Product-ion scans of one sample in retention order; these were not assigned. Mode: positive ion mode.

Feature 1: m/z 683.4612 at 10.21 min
257.003 93
559.338 97
614.416 94
617.509 97
618.523 163
622.304 123
642.170 94
643.291 999
644.297 295
663.248 129
663.754 237
672.265 93
680.457 119
681.576 140

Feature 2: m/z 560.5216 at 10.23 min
251.247 766
305.162 832
319.193 766
335.031 999
391.777 815
424.889 849
457.281 716
491.239 766
491.984 766
492.055 799
502.948 832
527.650 866
546.515 783
550.849 899

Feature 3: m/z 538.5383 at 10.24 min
126.014 89
250.107 70
252.267 101
264.268 999
265.270 242
265.962 99
266.272 113
282.279 81
283.279 98
397.742 67
502.491 127
520.506 619
521.512 278
522.519 109

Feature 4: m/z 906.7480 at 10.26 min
146.981 89
226.949 77
291.232 53
345.129 79
457.255 133
569.378 999
570.381 371
571.382 94
572.378 55
585.518 65
768.583 107
770.588 79
903.566 96
904.544 85

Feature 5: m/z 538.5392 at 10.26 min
252.268 165
253.272 43
255.299 43
264.267 999
265.271 197
282.278 162
490.489 40
502.498 95
503.504 70
520.509 784
521.514 162
522.514 77
523.513 44
536.327 46

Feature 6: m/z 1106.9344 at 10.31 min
560.502 999
561.505 354
562.511 98
569.380 340
570.385 93
768.596 41

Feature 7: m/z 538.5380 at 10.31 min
252.270 100
256.263 47
264.269 999
265.273 174
282.280 123
502.497 120
503.499 41
520.510 816
521.513 337
522.511 55

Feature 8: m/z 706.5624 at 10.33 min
125.003 87
174.154 84
184.073 999
185.075 136
219.174 86
273.204 71
433.739 72
457.271 67
491.332 69
497.414 73
569.381 138
575.784 66
703.280 67
703.571 87

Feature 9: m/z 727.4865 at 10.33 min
146.980 939
181.010 386
181.138 424
184.073 999
187.058 394
523.474 598
535.738 469
545.456 538
689.340 439
698.451 666
723.540 401
723.602 825
725.397 394
725.446 621

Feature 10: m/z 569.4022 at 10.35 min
137.136 850
154.958 688
202.070 742
203.177 702
300.164 729
349.190 729
362.929 931
385.209 864
430.912 999
534.844 904
536.280 729
567.245 931
567.364 742
567.434 716

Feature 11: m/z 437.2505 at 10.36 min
184.071 999
193.133 856
208.101 713
224.778 685
230.010 628
230.110 699
286.118 713
287.111 642
363.297 828
391.210 742
405.096 771
406.218 828
423.364 685
435.152 956

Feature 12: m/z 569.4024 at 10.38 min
127.011 614
158.970 578
169.198 674
226.956 602
295.936 542
313.200 566
318.238 614
333.111 554
448.306 578
458.251 602
566.346 999
566.479 650
567.284 614
567.325 650

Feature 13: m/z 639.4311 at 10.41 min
154.060 141
265.952 130
275.052 137
283.265 144
375.209 123
497.285 139
543.265 111
543.372 139
569.378 999
570.378 316
571.206 130
571.389 111
637.289 120
637.343 132

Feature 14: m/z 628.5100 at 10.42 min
125.140 59
142.060 59
169.085 55
175.077 59
211.187 49
264.106 61
264.919 59
428.884 56
481.966 58
560.498 999
561.503 346
562.510 160
570.379 75
583.318 59

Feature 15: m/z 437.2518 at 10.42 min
154.985 799
188.060 907
261.153 722
267.151 876
272.021 999
306.147 645
310.219 768
359.187 783
393.220 676
393.300 691
397.798 861
430.051 799
434.261 676
435.211 783

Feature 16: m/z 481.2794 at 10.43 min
177.110 724
240.229 695
254.795 709
317.153 884
401.337 739
414.265 767
419.118 724
441.289 999
442.308 724
453.368 739
457.350 695
474.444 926
478.239 753
479.346 796

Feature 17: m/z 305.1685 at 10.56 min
103.139 380
113.061 599
160.974 439
231.080 350
239.995 380
260.806 470
277.035 460
282.215 360
303.107 719
303.141 999

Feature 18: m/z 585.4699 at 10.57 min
175.077 448
204.072 416
226.955 400
245.774 408
286.846 487
306.243 519
541.452 448
542.443 432
546.297 584
551.840 408
558.661 440
583.294 408
583.349 999
583.383 639

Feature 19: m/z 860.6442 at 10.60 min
146.980 227
161.022 174
184.071 266
226.953 165
265.961 168
316.017 165
441.298 999
442.298 327
550.323 165
655.569 204
656.558 224
677.556 454
709.528 179
754.530 297

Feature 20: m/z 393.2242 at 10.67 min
149.022 843
151.094 593
165.130 687
173.081 906
195.120 593
204.109 656
277.048 546
281.967 625
335.141 750
351.227 734
390.192 890
390.715 999
391.192 921
391.231 640

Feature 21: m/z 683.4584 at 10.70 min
122.095 999
123.101 388
292.238 367
293.174 352
391.171 439
392.309 345
420.222 424
613.326 669
614.340 367
614.386 395
647.439 410
677.111 474
681.373 417
681.413 841

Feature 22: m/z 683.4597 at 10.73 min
117.097 485
122.096 999
184.106 533
216.929 504
226.958 504
261.118 637
298.275 542
322.265 504
345.901 504
352.190 732
418.036 495
547.465 514
613.440 533
680.901 523

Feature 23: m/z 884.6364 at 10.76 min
146.983 593
262.190 663
442.287 603
461.211 623
485.287 633
650.780 593
719.587 593
722.559 623
742.584 781
744.650 722
815.503 841
817.493 999
881.608 712
882.740 682

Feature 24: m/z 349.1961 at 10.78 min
165.094 599
214.251 546
308.955 693
313.846 573
346.296 653
347.086 626
347.127 573
347.168 999

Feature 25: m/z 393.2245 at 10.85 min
133.085 485
149.024 565
168.139 485
259.103 475
259.718 565
303.146 535
313.169 485
349.019 515
354.973 505
356.331 616
366.196 525
390.243 555
391.115 999
391.195 616

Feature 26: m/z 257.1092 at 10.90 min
180.812 701
182.079 597
183.098 425
211.120 586
227.093 643
239.153 999
255.093 459
255.149 701

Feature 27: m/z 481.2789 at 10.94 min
144.076 137
167.096 149
254.141 149
291.233 166
292.266 140
407.113 140
417.723 177
441.296 999
442.299 444
444.868 169
467.738 198
478.238 155
478.800 152
479.218 149

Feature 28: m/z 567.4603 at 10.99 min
158.965 429
173.077 256
177.115 285
221.137 251
226.955 999
264.269 487
291.844 251
362.923 492
364.922 265
415.258 270
521.476 261
546.514 405
565.198 434
565.364 294

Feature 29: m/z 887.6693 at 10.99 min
146.983 107
226.951 160
242.929 98
295.191 102
307.297 100
455.312 999
456.315 453
463.216 184
464.255 95
742.570 121
759.520 134
817.503 129
883.594 115
885.482 112

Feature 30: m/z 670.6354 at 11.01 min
141.047 277
158.978 354
257.095 267
265.961 461
267.086 267
430.917 374
441.295 302
474.465 267
537.904 328
648.107 287
667.399 702
667.474 318
667.784 302
668.409 999

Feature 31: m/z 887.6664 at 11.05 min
184.079 81
306.996 79
339.291 78
422.890 78
455.311 999
456.316 380
459.262 130
463.214 98
742.569 96
771.858 87
816.512 106
817.491 101
885.329 87
885.485 116

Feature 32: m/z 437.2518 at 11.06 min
149.030 965
150.023 846
175.011 999
182.119 948
195.121 914
198.994 846
201.025 846
361.155 948
379.247 914
401.190 694
423.103 728
434.195 863
434.257 880
434.361 846

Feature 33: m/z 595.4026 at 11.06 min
120.976 525
283.051 575
343.157 514
456.317 525
459.928 565
470.246 525
509.285 575
511.224 514
515.253 645
525.289 999
526.297 575
529.961 514
564.834 494
592.421 494

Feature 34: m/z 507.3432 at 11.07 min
214.123 418
225.131 521
258.316 461
265.097 495
277.197 572
283.108 401
315.155 504
422.216 444
437.226 999
441.294 777
504.281 427
504.954 453
505.198 487
505.710 461

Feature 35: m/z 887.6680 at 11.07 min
226.953 109
455.313 999
456.314 360
457.318 194
464.234 90
571.480 112
683.505 91
709.508 184
721.461 109
754.530 105
817.507 162
818.498 90
821.686 106
885.324 121

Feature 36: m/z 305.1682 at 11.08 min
107.067 213
156.166 178
196.867 182
200.989 223
219.248 168
233.241 168
261.131 165
275.036 254
277.030 165
287.132 172
293.096 158
303.050 151
303.101 999
303.139 772

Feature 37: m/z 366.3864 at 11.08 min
97.067 410
129.988 383
137.136 376
153.976 397
212.209 410
261.131 390
282.272 383
296.294 773
310.310 486
331.335 458
335.090 410
349.346 999
350.352 397
364.170 575

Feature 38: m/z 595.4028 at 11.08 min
122.107 432
166.085 432
171.067 432
188.085 425
391.910 417
525.287 999
554.962 432
555.328 488
558.332 417
564.370 590
583.338 574
584.852 401
592.373 464
593.383 732

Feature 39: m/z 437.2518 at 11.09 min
149.964 999
150.979 933
184.893 749
244.983 799
270.334 799
325.032 799
347.142 699
365.185 832
371.216 766
383.938 882
396.411 816
434.183 716
434.290 716
435.224 766

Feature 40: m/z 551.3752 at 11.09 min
168.090 911
192.031 764
199.098 705
219.118 720
298.348 705
337.198 764
347.094 764
403.760 691
465.235 808
495.849 764
503.221 691
503.253 999
548.360 793
549.870 764

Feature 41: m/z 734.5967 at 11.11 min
133.958 50
156.950 57
184.072 999
185.074 49
226.947 85
243.941 60
265.962 53
309.228 51
484.844 47
569.329 63
619.163 46
663.503 69
670.619 49
732.561 186

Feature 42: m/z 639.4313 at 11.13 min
132.984 369
221.919 401
283.262 356
303.138 363
316.183 394
472.271 356
515.272 363
518.265 350
537.452 375
555.093 356
569.308 999
602.403 350
636.417 375
637.324 363

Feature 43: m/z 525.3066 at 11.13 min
107.965 697
133.094 581
158.973 569
271.241 709
340.927 685
390.995 592
425.188 685
430.695 616
439.242 616
441.270 662
455.297 720
455.330 604
481.281 999
522.290 639

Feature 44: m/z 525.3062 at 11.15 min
177.110 451
253.102 433
265.961 513
268.717 398
304.985 425
335.167 477
356.234 442
455.250 451
455.312 999
456.326 566
522.522 513
522.591 522
523.264 637
523.386 442

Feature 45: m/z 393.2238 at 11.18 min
151.807 272
184.075 999
236.239 314
237.926 256
279.215 277
305.736 225
313.226 304
335.159 241
349.284 251
349.778 256
354.962 256
366.878 251
390.193 235
391.184 529

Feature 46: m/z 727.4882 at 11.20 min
184.074 999
226.946 356
252.871 196
349.176 196
369.241 185
444.235 230
459.896 206
552.033 182
641.365 199
685.427 238
686.427 346
723.430 182
723.487 196
725.580 210

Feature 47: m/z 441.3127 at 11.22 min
170.963 542
173.074 590
231.086 698
236.094 626
275.106 542
335.207 578
342.399 614
418.960 578
431.054 566
438.237 999
438.499 626
439.194 590
439.326 626
439.772 638

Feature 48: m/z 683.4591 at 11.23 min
158.973 832
183.109 743
344.050 897
372.974 897
389.250 743
401.956 832
529.237 845
612.534 781
613.341 807
615.365 807
637.635 922
680.429 756
680.492 999
681.469 948

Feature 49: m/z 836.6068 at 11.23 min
146.982 201
173.095 90
184.074 999
185.074 175
226.950 362
227.201 193
563.541 151
650.588 138
709.511 264
710.523 93
768.583 230
769.590 153
769.732 91
834.595 303

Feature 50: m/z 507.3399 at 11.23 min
133.085 527
166.090 424
186.085 375
304.975 466
331.169 303
337.129 327
437.228 999
441.271 418
465.405 309
466.006 400
469.327 345
505.314 436
505.346 472
505.594 309

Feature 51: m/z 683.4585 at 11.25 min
112.115 279
226.952 274
234.144 348
335.301 279
405.236 245
430.951 269
489.331 250
603.223 250
612.341 284
613.340 999
617.511 240
680.423 250
681.004 294
681.424 411

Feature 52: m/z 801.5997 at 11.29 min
120.967 340
158.966 335
184.074 999
226.953 518
368.248 303
430.917 309
465.250 324
667.545 481
797.576 350
797.613 481
798.224 371
798.524 523
798.615 319
799.475 502

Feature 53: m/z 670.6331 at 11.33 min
167.086 251
226.956 275
517.452 546
541.465 328
567.425 271
585.451 477
599.320 251
627.466 340
667.398 999
667.527 510
667.790 251
667.840 315
668.406 566
668.528 457

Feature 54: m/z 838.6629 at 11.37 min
146.981 315
184.072 999
185.077 181
226.950 141
294.942 141
563.530 136
564.540 130
566.871 174
702.863 137
709.505 130
768.585 350
769.589 169
771.490 130
836.565 205

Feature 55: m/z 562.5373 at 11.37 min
133.087 765
158.963 999
209.116 629
226.972 666
250.245 604
283.975 592
298.278 604
362.934 752
377.138 592
430.905 900
467.350 641
519.456 654
555.838 629
559.382 863

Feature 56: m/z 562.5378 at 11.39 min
158.968 872
226.950 686
241.221 474
244.936 491
254.242 474
279.072 500
294.947 525
362.928 999
407.314 474
515.305 711
529.309 559
532.570 474
560.370 525
560.499 677

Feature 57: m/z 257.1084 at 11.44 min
133.083 816
165.068 833
177.112 999
180.138 933
255.119 749
255.150 899

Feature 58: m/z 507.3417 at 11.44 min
122.094 528
129.993 567
139.072 596
201.110 519
216.089 605
293.215 519
301.980 528
419.231 500
437.235 509
438.242 913
441.296 999
469.325 692
503.288 644
505.192 576

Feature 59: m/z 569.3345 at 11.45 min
226.951 999
264.281 286
272.294 316
277.834 271
310.303 256
362.927 678
398.306 271
399.228 296
417.210 291
440.941 311
565.150 357
566.838 286
567.228 256
567.331 251

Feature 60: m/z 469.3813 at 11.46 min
129.987 537
197.971 867
200.949 545
215.084 471
226.953 495
265.962 999
303.108 421
339.152 446
383.164 504
398.187 504
416.512 553
426.132 446
467.262 801
467.394 842

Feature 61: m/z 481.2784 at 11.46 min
145.102 528
166.087 500
217.100 730
218.921 528
262.876 644
278.975 586
311.306 519
382.684 644
411.754 576
412.999 538
430.398 538
441.294 999
461.298 519
479.248 903

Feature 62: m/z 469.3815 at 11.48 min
129.986 343
133.083 371
224.224 350
226.973 471
262.128 364
262.886 385
265.965 999
277.161 492
315.180 385
342.108 350
403.149 364
403.213 535
466.801 628
467.248 835

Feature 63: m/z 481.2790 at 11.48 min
142.129 189
211.100 214
290.188 210
296.985 185
316.155 185
428.238 238
433.205 189
441.295 999
446.283 226
456.138 234
479.186 246
479.259 246
479.293 214
479.370 238

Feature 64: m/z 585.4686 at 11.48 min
270.331 681
277.078 727
279.069 783
282.283 851
448.000 670
529.394 772
530.391 942
582.485 863
582.794 749
582.867 738
583.294 738
583.343 953
583.434 999
583.626 681

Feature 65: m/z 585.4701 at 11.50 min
120.989 344
205.196 289
226.949 403
243.938 330
319.148 298
333.170 367
449.408 330
529.387 449
541.434 376
567.428 293
583.251 280
583.347 669
583.386 692
583.431 999

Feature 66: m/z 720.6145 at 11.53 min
113.138 48
125.001 72
184.074 999
185.079 120
226.953 70
301.142 47
417.302 75
446.875 48
651.532 70
652.543 49
717.425 50
717.611 57
718.573 120
718.994 60

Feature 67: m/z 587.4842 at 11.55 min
247.205 107
247.835 121
302.209 121
341.847 105
362.921 153
407.182 117
471.723 109
517.337 105
529.383 191
552.257 125
552.341 193
584.304 119
584.442 109
585.447 999

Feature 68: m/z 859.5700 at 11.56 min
142.851 315
146.983 500
158.943 321
158.969 368
226.952 999
307.314 321
441.298 336
442.301 384
601.477 321
677.567 352
691.450 310
796.579 563
801.527 342
810.332 331

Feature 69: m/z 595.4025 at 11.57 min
158.966 422
266.284 409
320.703 409
329.119 415
454.347 538
511.273 415
525.288 999
526.290 591
529.365 603
576.565 532
588.645 422
592.378 461
593.318 448
593.364 538

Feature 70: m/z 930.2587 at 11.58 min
139.060 679
216.924 653
217.108 773
226.950 733
362.934 999
369.218 706
481.272 693
540.408 693
735.522 933
794.608 826
802.571 786
817.443 906
860.619 946
861.536 666

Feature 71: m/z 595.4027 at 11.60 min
214.120 474
217.106 500
230.083 423
231.101 500
271.975 483
331.168 449
425.160 474
438.334 457
525.291 999
526.286 466
527.294 440
576.562 559
593.171 508
593.348 432

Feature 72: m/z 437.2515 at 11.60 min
159.174 919
172.112 793
209.030 777
217.099 952
232.122 872
256.984 809
263.942 745
336.030 840
352.194 999
387.266 919
396.220 825
420.292 999
434.207 777
434.336 825

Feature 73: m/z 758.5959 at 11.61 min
123.118 70
184.073 999
185.076 221
216.924 96
226.950 81
339.284 100
631.437 78
693.538 76
694.469 88
755.450 197
755.532 77
756.449 118
756.543 104
756.609 93

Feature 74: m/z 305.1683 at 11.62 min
98.071 452
129.987 380
139.152 396
165.012 357
201.059 365
217.962 547
223.938 388
261.851 380
265.272 539
273.270 372
275.068 365
276.237 380
303.112 999
303.229 420

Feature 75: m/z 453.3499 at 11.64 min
101.081 172
183.933 135
187.036 999
188.040 232
261.317 135
275.821 123
385.147 125
398.243 125
419.254 158
419.730 151
451.213 314
451.239 200
451.328 139
451.772 130

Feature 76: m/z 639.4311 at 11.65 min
122.094 363
158.965 363
226.960 351
261.134 351
283.260 470
389.226 345
451.278 482
569.316 999
571.314 523
574.504 351
592.222 375
592.972 381
636.454 357
637.174 500

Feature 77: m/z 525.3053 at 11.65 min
95.068 448
108.081 408
221.134 440
242.985 424
246.218 408
253.067 416
303.143 399
307.112 480
401.214 448
485.344 472
505.343 431
522.590 536
523.276 999
523.600 495

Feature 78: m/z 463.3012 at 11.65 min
142.134 120
165.086 104
167.073 116
171.028 120
293.174 178
373.216 138
415.242 112
419.314 192
419.346 100
422.964 128
432.348 126
461.089 100
461.267 124
463.296 999

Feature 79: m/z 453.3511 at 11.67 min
187.035 999
191.181 154
234.206 191
250.910 197
289.094 212
324.039 157
345.139 157
382.316 173
385.159 151
411.322 242
436.487 233
436.653 194
450.280 164
451.261 400

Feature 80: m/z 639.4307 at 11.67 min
158.963 896
230.110 940
271.153 793
287.156 735
303.157 999
372.167 838
441.276 720
537.236 749
553.510 778
569.311 999
570.321 954
618.526 838
636.544 940
636.622 999

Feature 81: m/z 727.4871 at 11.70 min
129.987 543
146.983 329
148.991 404
173.085 335
184.074 456
197.982 398
328.062 387
349.221 369
411.327 318
686.447 566
724.503 601
725.456 670
725.505 999
725.645 433

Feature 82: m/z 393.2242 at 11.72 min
111.075 796
148.029 982
200.938 999
236.244 643
261.131 931
305.736 846
323.173 999
325.232 660
340.770 660
341.185 626
376.112 694
390.248 694
391.140 660
391.201 677

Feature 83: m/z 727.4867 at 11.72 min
158.965 447
173.079 551
184.079 559
226.951 431
241.134 487
430.908 511
508.331 440
581.753 447
591.493 999
592.488 975
616.627 519
668.103 464
725.409 615
725.498 559

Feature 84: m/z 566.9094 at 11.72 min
158.964 746
189.230 293
196.211 249
226.950 999
294.941 559
306.328 244
362.924 830
363.942 240
429.334 302
430.914 741
467.235 240
499.301 253
565.313 351
565.345 333

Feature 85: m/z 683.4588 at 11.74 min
226.956 385
287.145 424
375.125 324
430.912 340
465.255 413
514.359 374
536.189 329
590.852 379
613.344 318
613.485 636
616.554 346
617.570 999
632.432 407
681.522 647

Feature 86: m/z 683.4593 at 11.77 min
291.233 459
299.077 483
501.973 475
513.381 532
613.488 884
614.343 712
614.488 500
615.497 696
616.563 999
620.542 434
679.398 540
680.614 491
681.378 679
681.523 819

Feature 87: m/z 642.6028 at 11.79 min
161.135 87
216.933 92
376.205 89
380.031 98
436.379 110
466.230 102
594.607 89
635.122 92
639.326 87
639.405 999
639.534 95
640.406 654
640.917 93
640.966 105

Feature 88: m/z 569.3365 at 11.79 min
103.051 290
158.964 782
177.171 290
226.952 999
277.035 290
294.936 357
315.113 304
355.273 299
361.227 294
362.926 637
430.912 767
471.340 478
567.317 333
567.362 468

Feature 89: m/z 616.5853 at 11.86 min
236.238 426
254.281 207
277.964 233
285.037 252
465.273 226
481.291 207
534.120 233
550.483 203
561.686 263
602.590 999
613.340 437
613.481 307
614.351 429
614.472 207

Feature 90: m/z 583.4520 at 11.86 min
345.111 363
379.233 369
419.315 438
453.196 369
483.226 411
483.357 438
484.345 513
542.451 431
543.902 411
549.135 369
551.833 397
581.367 999
581.817 404
581.865 383

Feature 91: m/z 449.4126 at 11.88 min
173.082 640
226.953 692
240.165 755
242.923 692
254.182 628
283.721 755
285.174 653
311.120 679
311.928 832
347.301 871
407.330 653
447.203 935
447.212 999
447.271 679

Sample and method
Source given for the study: Homo sapiens
Acquired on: maXis
Preparation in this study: Samples extracted with ethyl acetate or methanol; analysed by LC-MS/MS on a maXis qTOF instrument.
Study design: Tandem MS dataset of lung samples from cystic fibrosis patients, extracted with ethyl acetate or methanol. The design compares the two extraction solvents across samples.
Extract: methanol
Clinical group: cystic fibrosis
Title: Lung cysticFibrosis tandemMS
MassIVE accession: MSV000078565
